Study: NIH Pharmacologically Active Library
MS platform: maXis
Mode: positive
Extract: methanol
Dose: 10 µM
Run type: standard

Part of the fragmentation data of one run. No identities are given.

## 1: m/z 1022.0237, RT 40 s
	161.0170 : 28%
	357.7961 : 19%
	527.8283 : 12%
	663.9232 : 31%
	760.9458 : 19%
	769.0048 : 17%
	792.7472 : 24%
	828.5591 : 16%
	832.6202 : 14%
	928.8692 : 19%
	943.3194 : 12%
	943.9927 : 100%
	944.9579 : 21%
	945.0047 : 43%

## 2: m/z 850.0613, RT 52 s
	127.9898 : 68%
	230.9346 : 24%
	236.9590 : 30%
	445.8596 : 42%
	451.9318 : 29%
	451.9742 : 24%
	683.6588 : 14%
	695.0401 : 26%
	699.6547 : 21%
	807.9996 : 100%
	809.0146 : 27%
	810.0112 : 29%

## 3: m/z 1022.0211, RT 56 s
	101.0048 : 44%
	357.1867 : 44%
	476.1580 : 60%
	502.9074 : 20%
	572.7386 : 27%
	589.7880 : 39%
	690.7438 : 26%
	762.6603 : 42%
	807.0511 : 30%
	843.6782 : 32%
	943.9839 : 100%
	944.0782 : 48%
	945.0009 : 51%
	946.4647 : 18%

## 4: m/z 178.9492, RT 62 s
	100.9527 : 27%
	101.0011 : 100%
	101.0227 : 31%
	113.9634 : 27%
	133.9756 : 46%

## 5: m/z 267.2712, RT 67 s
	55.9151 : 40%
	116.9315 : 38%
	120.9032 : 34%
	120.9551 : 100%
	147.0855 : 26%
	153.8576 : 45%
	168.9568 : 46%
	175.9718 : 13%
	197.9373 : 25%
	203.0862 : 34%

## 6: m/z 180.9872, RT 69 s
	97.9674 : 26%
	101.0041 : 100%

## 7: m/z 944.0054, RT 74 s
	565.7726 : 29%
	597.8774 : 29%
	619.8240 : 28%
	626.0881 : 22%
	628.9101 : 25%
	629.1297 : 37%
	724.8206 : 34%
	850.6070 : 26%
	943.9924 : 100%

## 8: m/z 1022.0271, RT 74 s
	404.8640 : 25%
	436.8740 : 30%
	565.9573 : 39%
	610.6516 : 22%
	654.7607 : 38%
	778.6061 : 38%
	822.6412 : 23%
	905.7233 : 25%
	906.6699 : 21%
	919.5282 : 29%
	943.9998 : 100%
	944.9780 : 27%
	945.9572 : 26%
	956.2814 : 19%

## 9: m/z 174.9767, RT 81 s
	96.9827 : 43%
	97.9969 : 46%
	106.9607 : 10%
	116.0571 : 43%
	120.9382 : 36%
	128.0774 : 33%
	134.9771 : 26%
	138.9530 : 22%
	154.9829 : 36%
	156.9624 : 100%
	174.9804 : 50%

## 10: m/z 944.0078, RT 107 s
	176.0352 : 93%
	181.1231 : 68%
	196.0573 : 80%
	339.7076 : 89%
	451.4702 : 93%
	487.7186 : 75%
	504.7745 : 98%
	515.7171 : 89%
	568.7631 : 91%
	628.6946 : 98%
	635.2290 : 70%
	697.7021 : 80%
	731.0649 : 100%
	812.6749 : 77%

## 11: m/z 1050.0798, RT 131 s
	126.0293 : 52%
	129.0518 : 100%
	254.0869 : 26%
	379.8717 : 5%
	560.8310 : 20%
	576.7607 : 13%
	591.8768 : 35%
	656.3500 : 30%
	822.7488 : 31%
	843.3050 : 5%
	863.9392 : 27%
	901.0324 : 44%
	982.6920 : 36%

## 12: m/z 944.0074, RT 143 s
	379.2590 : 58%
	392.9543 : 53%
	495.8930 : 100%
	558.7776 : 53%
	566.9418 : 36%
	687.3005 : 52%
	690.7486 : 69%
	690.9316 : 50%
	717.1348 : 42%
	721.4639 : 48%
	753.9727 : 45%
	768.7454 : 47%
	916.3492 : 41%
	916.8734 : 41%

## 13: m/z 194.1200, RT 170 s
	65.9767 : 36%
	115.0624 : 35%
	123.0438 : 100%
	130.0629 : 34%
	131.0720 : 51%
	131.9445 : 34%
	134.0629 : 39%
	147.0398 : 45%
	148.0495 : 34%
	161.0651 : 34%
	162.0694 : 36%
	162.0955 : 59%
	164.0705 : 60%
	191.9381 : 39%

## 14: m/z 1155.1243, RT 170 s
	217.0815 : 15%
	218.9741 : 19%
	234.1070 : 100%
	235.1155 : 58%
	236.1171 : 18%
	239.0899 : 16%
	479.0939 : 15%
	501.8189 : 14%
	855.5243 : 12%
	896.2238 : 25%
	944.0292 : 20%
	948.8357 : 16%
	951.6887 : 12%
	998.0881 : 13%

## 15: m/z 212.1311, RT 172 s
	115.0557 : 34%
	118.0657 : 57%
	121.0634 : 53%
	123.0433 : 90%
	131.0729 : 54%
	132.0475 : 37%
	136.0755 : 66%
	138.0679 : 55%
	147.0453 : 34%
	147.0682 : 100%
	161.0585 : 36%
	162.0903 : 100%
	164.0712 : 44%
	179.0931 : 53%

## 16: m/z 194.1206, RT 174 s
	103.0514 : 36%
	118.0643 : 93%
	119.0507 : 57%
	119.0747 : 52%
	121.0656 : 48%
	123.0423 : 87%
	131.0708 : 46%
	132.0480 : 32%
	136.0769 : 44%
	138.0682 : 70%
	146.0622 : 32%
	147.0669 : 82%
	162.0881 : 100%
	164.0683 : 51%

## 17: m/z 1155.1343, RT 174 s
	190.8036 : 15%
	215.7754 : 15%
	234.1081 : 100%
	235.1130 : 45%
	236.9097 : 13%
	251.0849 : 13%
	293.9962 : 20%
	351.8574 : 11%
	361.1771 : 17%
	563.7000 : 14%
	599.9660 : 14%
	643.0228 : 16%
	706.8636 : 15%
	995.1277 : 14%

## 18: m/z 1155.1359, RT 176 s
	133.9824 : 12%
	182.0350 : 11%
	234.0602 : 10%
	234.1096 : 100%
	235.1185 : 20%
	235.2095 : 9%
	236.1139 : 12%
	256.1245 : 10%
	871.9370 : 12%
	890.2629 : 11%
	905.8719 : 12%
	933.8682 : 9%
	944.5302 : 14%
	1012.7160 : 11%

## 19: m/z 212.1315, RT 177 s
	118.0640 : 34%
	123.0437 : 63%
	131.0716 : 24%
	132.0435 : 25%
	136.0756 : 20%
	138.0680 : 36%
	146.0600 : 26%
	147.0439 : 27%
	147.0671 : 55%
	161.0595 : 23%
	162.0665 : 36%
	162.0914 : 100%
	164.0701 : 44%
	179.0930 : 42%

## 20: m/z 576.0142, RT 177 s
	102.9659 : 100%
	169.0344 : 41%
	178.0186 : 40%
	189.9597 : 72%
	190.9593 : 38%
	193.9949 : 41%
	199.9444 : 45%
	200.9391 : 45%
	203.9806 : 61%
	215.0516 : 47%
	217.9648 : 38%
	282.9428 : 38%
	294.9183 : 46%
	344.9438 : 42%

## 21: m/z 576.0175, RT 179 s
	132.0152 : 49%
	139.0352 : 91%
	145.9914 : 59%
	189.9625 : 100%
	197.0424 : 47%
	213.0358 : 52%
	215.0498 : 54%
	217.9588 : 52%
	229.9734 : 54%
	247.0610 : 62%
	287.9698 : 55%
	289.0077 : 48%
	356.8514 : 51%
	374.8412 : 61%

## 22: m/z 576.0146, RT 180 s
	104.9672 : 38%
	169.0394 : 46%
	171.0548 : 42%
	172.0466 : 39%
	189.9554 : 100%
	199.9583 : 42%
	207.0620 : 43%
	215.0455 : 86%
	216.0384 : 41%
	225.0135 : 43%
	241.9910 : 36%
	308.9617 : 41%
	421.7184 : 45%
	472.4811 : 56%

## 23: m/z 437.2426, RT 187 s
	80.0646 : 66%
	248.0667 : 75%
	288.7747 : 85%
	311.9362 : 93%
	312.8719 : 64%
	317.1391 : 73%
	329.0302 : 64%
	330.8667 : 76%
	336.8964 : 70%
	341.2356 : 90%
	354.0115 : 88%
	358.9606 : 85%
	360.2514 : 100%
	377.1614 : 70%

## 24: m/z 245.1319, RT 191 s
	95.0426 : 20%
	104.9531 : 21%
	108.0629 : 19%
	109.0774 : 47%
	121.0850 : 17%
	127.0211 : 16%
	135.1021 : 21%
	135.1275 : 14%
	136.8311 : 18%
	137.1081 : 100%
	139.0819 : 21%
	164.9196 : 21%
	187.0912 : 14%
	227.8657 : 16%

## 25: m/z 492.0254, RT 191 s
	102.9660 : 42%
	112.0402 : 19%
	133.0556 : 19%
	140.0463 : 19%
	142.0270 : 20%
	145.9749 : 45%
	185.0387 : 28%
	189.9612 : 100%
	191.9591 : 22%
	209.8410 : 21%
	217.9566 : 19%
	238.9883 : 18%
	243.0453 : 21%
	285.9573 : 21%

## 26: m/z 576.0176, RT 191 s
	104.9572 : 24%
	137.0710 : 22%
	145.9730 : 28%
	154.0223 : 22%
	171.0592 : 25%
	181.9947 : 24%
	183.9763 : 22%
	189.9619 : 100%
	197.0390 : 67%
	215.0476 : 79%
	217.9575 : 37%
	218.9475 : 25%
	225.0025 : 24%
	352.9373 : 23%

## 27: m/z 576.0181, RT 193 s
	79.0243 : 39%
	80.0147 : 35%
	102.9669 : 61%
	105.0285 : 39%
	106.8908 : 35%
	141.0030 : 35%
	165.0122 : 41%
	169.0385 : 51%
	181.8390 : 35%
	189.9599 : 76%
	197.0311 : 100%
	215.0464 : 51%
	225.0247 : 38%
	269.0276 : 39%

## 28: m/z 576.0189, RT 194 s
	46.9115 : 19%
	102.9674 : 26%
	105.0183 : 20%
	145.9672 : 30%
	156.0070 : 26%
	171.0586 : 30%
	189.9600 : 100%
	191.9601 : 38%
	197.0380 : 69%
	200.0318 : 19%
	215.0458 : 62%
	216.0486 : 19%
	253.0300 : 28%
	269.0035 : 27%

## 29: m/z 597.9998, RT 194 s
	108.0070 : 17%
	124.9480 : 20%
	126.9493 : 17%
	183.8899 : 19%
	193.0342 : 21%
	232.0273 : 18%
	239.9404 : 100%
	240.9584 : 17%
	265.0074 : 24%
	288.8219 : 17%
	375.3466 : 19%
	381.9576 : 17%
	408.3310 : 19%
	409.4539 : 20%

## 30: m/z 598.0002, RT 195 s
	124.9494 : 41%
	167.9708 : 76%
	171.0553 : 41%
	179.0020 : 28%
	193.0426 : 52%
	215.0470 : 28%
	235.0151 : 31%
	239.9387 : 100%
	241.9359 : 32%
	265.0027 : 74%
	266.0149 : 28%
	266.9453 : 26%
	399.9719 : 30%
	453.0040 : 31%

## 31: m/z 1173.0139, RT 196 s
	134.0032 : 20%
	161.0221 : 19%
	193.0408 : 24%
	239.9400 : 87%
	240.9394 : 32%
	265.0084 : 44%
	350.9750 : 20%
	366.0276 : 20%
	409.9910 : 100%
	411.9725 : 29%
	437.9923 : 34%
	453.9828 : 79%
	597.9922 : 97%
	599.9969 : 35%

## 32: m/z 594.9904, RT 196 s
	102.9668 : 38%
	124.9454 : 38%
	139.0025 : 32%
	151.9921 : 30%
	166.0334 : 29%
	167.9724 : 31%
	171.0618 : 38%
	189.9651 : 45%
	204.0064 : 36%
	239.9371 : 100%
	246.9926 : 41%
	247.9569 : 36%
	265.0055 : 37%
	348.9748 : 31%

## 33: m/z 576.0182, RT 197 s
	102.9668 : 58%
	137.0711 : 21%
	139.0087 : 16%
	145.9725 : 30%
	156.9424 : 20%
	169.0456 : 11%
	171.0595 : 22%
	189.9627 : 100%
	190.9637 : 22%
	197.0362 : 20%
	200.9297 : 18%
	215.0484 : 52%
	217.9627 : 14%
	287.0165 : 12%

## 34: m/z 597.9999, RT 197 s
	112.0255 : 27%
	135.0489 : 26%
	140.0087 : 27%
	167.9713 : 27%
	173.9973 : 27%
	189.9935 : 28%
	198.0271 : 26%
	211.9469 : 26%
	231.0262 : 26%
	239.9393 : 100%
	241.9420 : 35%
	323.9342 : 27%
	336.9892 : 31%
	377.4628 : 32%

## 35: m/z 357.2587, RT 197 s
	95.0833 : 21%
	105.9403 : 21%
	109.0832 : 17%
	110.1000 : 22%
	119.0872 : 17%
	137.0940 : 72%
	150.0840 : 22%
	168.1368 : 85%
	189.9935 : 20%
	244.2881 : 21%
	264.0041 : 18%
	281.1681 : 17%
	286.1798 : 100%
	287.1827 : 18%

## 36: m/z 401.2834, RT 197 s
	91.0571 : 24%
	122.0990 : 24%
	137.0944 : 42%
	150.0867 : 23%
	154.9707 : 22%
	168.1370 : 48%
	169.1435 : 27%
	176.0987 : 20%
	191.1365 : 23%
	214.2347 : 26%
	269.1710 : 21%
	280.2045 : 20%
	322.9141 : 20%
	330.2036 : 100%

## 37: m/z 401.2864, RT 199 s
	118.9461 : 25%
	135.0837 : 20%
	137.0982 : 47%
	140.9499 : 19%
	168.1360 : 44%
	176.1036 : 23%
	182.0067 : 28%
	187.9362 : 20%
	196.0909 : 21%
	213.0943 : 26%
	244.1606 : 20%
	330.2062 : 100%
	331.2050 : 53%
	333.2096 : 19%

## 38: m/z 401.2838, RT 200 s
	117.0695 : 26%
	119.0836 : 67%
	137.0945 : 88%
	150.1271 : 30%
	168.1377 : 100%
	169.1402 : 59%
	177.1053 : 28%
	205.9471 : 28%
	240.8352 : 34%
	245.1788 : 27%
	324.1137 : 34%
	330.2083 : 84%
	331.2144 : 55%
	338.1728 : 26%

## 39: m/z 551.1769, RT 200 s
	83.8774 : 24%
	190.8974 : 31%
	199.0318 : 100%
	200.0361 : 28%
	201.0240 : 27%
	217.0403 : 41%
	220.0447 : 29%
	227.0405 : 28%
	307.0476 : 79%
	308.0596 : 46%
	309.0512 : 45%
	310.0901 : 26%
	332.0119 : 25%
	411.6846 : 33%

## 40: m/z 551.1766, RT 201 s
	115.9567 : 25%
	132.9778 : 14%
	182.2206 : 17%
	199.0281 : 52%
	201.0277 : 38%
	215.0602 : 14%
	217.0457 : 22%
	219.0319 : 24%
	227.0346 : 16%
	307.0520 : 100%
	308.0512 : 33%
	309.0484 : 34%
	406.9695 : 15%
	424.8195 : 16%

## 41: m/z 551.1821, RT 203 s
	170.9915 : 12%
	199.0292 : 44%
	201.0323 : 38%
	217.0329 : 31%
	219.0370 : 25%
	227.0330 : 13%
	235.2801 : 14%
	306.9404 : 13%
	307.0455 : 100%
	308.0595 : 21%
	309.0462 : 60%
	395.4800 : 13%
	396.8507 : 14%
	439.9037 : 12%

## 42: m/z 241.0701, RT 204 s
	53.9079 : 12%
	78.8970 : 18%
	95.0814 : 10%
	104.9103 : 16%
	107.0576 : 11%
	109.0734 : 32%
	110.0854 : 16%
	119.0611 : 14%
	122.0835 : 16%
	135.0947 : 12%
	135.1160 : 12%
	137.1069 : 100%
	138.9133 : 12%
	139.0823 : 12%

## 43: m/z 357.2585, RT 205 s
	109.0891 : 5%
	128.9665 : 4%
	131.9353 : 4%
	137.0957 : 48%
	138.0988 : 7%
	139.0611 : 4%
	150.0906 : 8%
	168.1376 : 85%
	169.1412 : 10%
	170.1430 : 5%
	197.1066 : 4%
	286.1793 : 100%
	287.1830 : 13%
	288.1795 : 5%

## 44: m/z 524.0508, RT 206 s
	66.9876 : 26%
	70.0185 : 25%
	102.9664 : 77%
	111.9896 : 27%
	121.0434 : 29%
	142.9821 : 25%
	165.0244 : 25%
	167.0257 : 42%
	185.0419 : 25%
	189.9624 : 100%
	199.0526 : 38%
	229.0660 : 28%
	312.9562 : 29%
	350.8950 : 28%

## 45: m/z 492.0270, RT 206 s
	101.9068 : 22%
	126.0382 : 20%
	135.0049 : 26%
	136.1056 : 24%
	137.1066 : 43%
	138.9086 : 21%
	167.0376 : 20%
	192.9679 : 23%
	225.1070 : 26%
	245.1300 : 100%
	246.1287 : 46%
	317.1850 : 21%
	453.3668 : 27%
	465.5380 : 22%

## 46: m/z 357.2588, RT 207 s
	95.0489 : 4%
	109.1016 : 4%
	122.0956 : 4%
	137.0957 : 38%
	138.1004 : 4%
	150.0885 : 9%
	150.1294 : 5%
	151.0928 : 3%
	168.1381 : 79%
	169.1413 : 7%
	200.1399 : 6%
	286.1796 : 100%
	287.1829 : 14%
	288.1876 : 4%

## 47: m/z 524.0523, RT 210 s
	69.9237 : 18%
	102.9644 : 44%
	136.0177 : 18%
	145.9731 : 31%
	146.9748 : 19%
	156.0083 : 18%
	189.9637 : 100%
	197.0399 : 24%
	199.8999 : 18%
	217.9558 : 18%
	227.0466 : 23%
	241.0484 : 19%
	387.9485 : 18%
	451.1920 : 18%

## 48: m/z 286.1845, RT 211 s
	91.0615 : 23%
	94.0807 : 16%
	109.0938 : 33%
	124.0864 : 20%
	124.8346 : 17%
	130.0766 : 16%
	137.0968 : 53%
	150.1292 : 20%
	168.1388 : 100%
	185.1179 : 63%
	198.1346 : 28%
	202.8370 : 18%
	213.1466 : 18%
	286.1828 : 55%

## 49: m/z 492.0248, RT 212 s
	157.9407 : 33%
	167.0238 : 100%
	185.0389 : 38%
	189.9525 : 89%
	217.9681 : 29%
	219.0831 : 30%
	256.9153 : 54%
	263.9492 : 74%
	270.0110 : 32%
	293.9590 : 58%
	297.1652 : 40%
	299.0690 : 29%
	389.2900 : 31%
	457.1085 : 35%

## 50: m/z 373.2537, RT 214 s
	91.0571 : 15%
	95.0464 : 15%
	132.1388 : 18%
	137.0984 : 62%
	138.0982 : 19%
	150.0890 : 14%
	150.1280 : 14%
	167.0787 : 15%
	168.1383 : 100%
	170.1386 : 16%
	255.1380 : 14%
	277.9467 : 15%
	286.1795 : 74%
	287.1836 : 39%

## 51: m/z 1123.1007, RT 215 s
	105.0754 : 38%
	202.0852 : 100%
	204.0916 : 41%
	469.8896 : 36%
	508.7889 : 53%
	637.7697 : 44%
	646.7125 : 43%
	670.9572 : 31%
	720.3469 : 44%
	789.9700 : 34%
	863.5820 : 31%
	943.9893 : 57%
	945.0117 : 63%
	1119.4999 : 42%

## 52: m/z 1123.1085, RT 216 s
	107.9655 : 56%
	146.0589 : 21%
	185.0629 : 25%
	202.0845 : 100%
	312.9946 : 22%
	376.9520 : 23%
	589.7233 : 23%
	807.9094 : 24%
	857.9581 : 26%
	872.8590 : 24%
	943.9846 : 44%
	944.0533 : 33%
	944.9729 : 59%
	945.9734 : 27%

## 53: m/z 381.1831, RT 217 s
	57.0504 : 10%
	114.9129 : 13%
	115.9521 : 7%
	202.0813 : 100%
	203.0797 : 12%
	204.0659 : 6%
	205.1306 : 8%
	220.0886 : 9%
	227.9857 : 9%
	236.8545 : 9%
	262.1605 : 11%
	280.9410 : 15%
	311.0225 : 10%
	313.2026 : 10%

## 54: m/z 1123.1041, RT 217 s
	129.0204 : 20%
	193.0507 : 35%
	202.0822 : 100%
	203.0975 : 25%
	205.0594 : 24%
	379.1852 : 22%
	448.8561 : 23%
	499.1868 : 19%
	539.7422 : 18%
	628.9938 : 20%
	684.7874 : 21%
	738.4232 : 21%
	745.7698 : 32%
	944.0087 : 29%

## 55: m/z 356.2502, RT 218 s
	109.0961 : 14%
	137.0968 : 45%
	138.0982 : 13%
	168.1394 : 100%
	169.1389 : 12%
	188.1150 : 10%
	217.1260 : 10%
	238.1142 : 15%
	254.9154 : 10%
	266.1212 : 14%
	285.1700 : 24%
	286.1768 : 12%
	287.1891 : 13%
	297.1662 : 13%

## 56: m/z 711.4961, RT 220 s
	137.0949 : 23%
	168.1368 : 74%
	240.1309 : 25%
	329.0621 : 25%
	402.2091 : 23%
	403.2148 : 25%
	483.3195 : 23%
	502.8887 : 22%
	569.2847 : 23%
	569.3299 : 46%
	610.2568 : 24%
	617.5453 : 32%
	640.4011 : 100%
	641.4016 : 75%

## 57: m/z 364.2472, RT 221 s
	46.0431 : 25%
	91.0570 : 23%
	95.0463 : 23%
	114.9363 : 29%
	137.0941 : 59%
	168.1356 : 100%
	169.1366 : 27%
	178.0902 : 25%
	179.0770 : 26%
	189.1109 : 27%
	238.1089 : 30%
	239.9983 : 26%
	266.1135 : 23%
	347.9035 : 24%

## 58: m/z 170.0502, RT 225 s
	49.9206 : 28%
	89.0194 : 23%
	96.9360 : 26%
	98.9981 : 48%
	104.9858 : 22%
	110.9989 : 26%
	113.0119 : 27%
	116.9338 : 22%
	118.0599 : 30%
	126.0101 : 51%
	130.0243 : 36%
	141.0095 : 24%
	153.0216 : 100%
	154.0430 : 28%

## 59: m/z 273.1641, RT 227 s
	110.1020 : 18%
	121.0784 : 22%
	123.0905 : 25%
	137.0988 : 17%
	158.0856 : 22%
	160.9134 : 23%
	163.1352 : 23%
	165.1400 : 100%
	170.9495 : 19%
	172.1173 : 29%
	173.0612 : 22%
	196.1102 : 21%
	198.9242 : 22%
	237.0292 : 27%

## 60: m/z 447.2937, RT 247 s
	155.0450 : 22%
	219.9264 : 18%
	250.9432 : 14%
	251.0315 : 16%
	255.8507 : 21%
	260.8476 : 20%
	280.8845 : 12%
	289.2010 : 20%
	297.1685 : 12%
	300.1092 : 16%
	341.8866 : 13%
	343.7992 : 11%
	434.8044 : 20%
	447.2951 : 100%
